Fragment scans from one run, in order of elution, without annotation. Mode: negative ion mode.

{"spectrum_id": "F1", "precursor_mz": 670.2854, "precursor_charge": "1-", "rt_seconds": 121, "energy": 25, "peakList": [[146.9593, 21], [174.9542, 100]]}

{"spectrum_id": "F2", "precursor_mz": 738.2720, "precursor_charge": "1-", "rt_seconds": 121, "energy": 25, "peakList": [[146.9595, 7], [174.9542, 100], [242.9418, 11]]}

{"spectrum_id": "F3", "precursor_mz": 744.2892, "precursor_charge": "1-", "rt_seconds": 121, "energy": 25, "peakList": [[112.9838, 100], [180.9110, 5], [180.9720, 10], [248.8986, 10], [248.9579, 4]]}

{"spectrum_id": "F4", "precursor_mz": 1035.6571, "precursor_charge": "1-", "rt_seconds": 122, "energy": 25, "peakList": [[255.2312, 34], [480.3064, 100], [540.3253, 8]]}

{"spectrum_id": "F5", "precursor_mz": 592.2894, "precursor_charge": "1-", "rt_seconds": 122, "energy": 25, "peakList": [[96.9584, 100], [201.1470, 4], [207.8010, 4], [283.2417, 5]]}

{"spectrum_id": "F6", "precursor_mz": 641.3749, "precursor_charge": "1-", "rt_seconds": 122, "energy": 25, "peakList": [[102.0542, 7], [128.0335, 16], [146.0441, 100], [226.8716, 9], [226.8960, 6], [537.2411, 10], [581.2318, 8]]}

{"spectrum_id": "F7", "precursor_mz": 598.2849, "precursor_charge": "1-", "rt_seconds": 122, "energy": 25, "peakList": [[91.9429, 20], [102.9552, 100], [107.9272, 17], [130.0382, 14], [205.8323, 16], [452.1322, 18]]}

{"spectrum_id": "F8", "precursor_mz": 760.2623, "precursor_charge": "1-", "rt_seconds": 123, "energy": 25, "peakList": [[112.9839, 100], [180.9711, 16], [182.9737, 5], [251.8933, 5], [485.8215, 5], [546.1799, 5], [577.6317, 6]]}

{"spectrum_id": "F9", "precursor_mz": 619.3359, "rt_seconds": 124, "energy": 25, "peakList": [[124.0056, 100], [152.9941, 13], [241.0109, 4], [303.2312, 10], [315.0460, 5]]}

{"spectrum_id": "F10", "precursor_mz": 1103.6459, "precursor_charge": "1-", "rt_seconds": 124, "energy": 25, "peakList": [[112.9839, 100], [151.8310, 4], [255.2302, 6], [292.7503, 6], [407.1029, 6], [480.3046, 22], [497.0316, 5], [692.7148, 5], [918.4720, 5]]}

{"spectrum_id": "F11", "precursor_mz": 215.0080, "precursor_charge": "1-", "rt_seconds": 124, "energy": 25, "peakList": [[214.9593, 1], [215.0079, 100], [215.0465, 1], [215.0574, 1]]}

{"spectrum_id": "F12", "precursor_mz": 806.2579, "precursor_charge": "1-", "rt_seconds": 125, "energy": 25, "peakList": [[99.9076, 4], [146.9591, 8], [168.0365, 4], [174.9543, 100], [226.7499, 7], [242.9422, 42], [331.8711, 4]]}

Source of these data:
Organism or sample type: Mus musculus
Acquired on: Thermo Q Exactive Plus Orbitrap
Study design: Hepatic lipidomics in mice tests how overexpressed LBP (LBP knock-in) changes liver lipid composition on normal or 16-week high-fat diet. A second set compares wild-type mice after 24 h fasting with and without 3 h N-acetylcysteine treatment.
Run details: genotype: LBP overexpression knock-in (LBP KI/KI); treatment: normal diet; time: 16 weeks; method: negative mode, reversed phase C18; material: liver
Project: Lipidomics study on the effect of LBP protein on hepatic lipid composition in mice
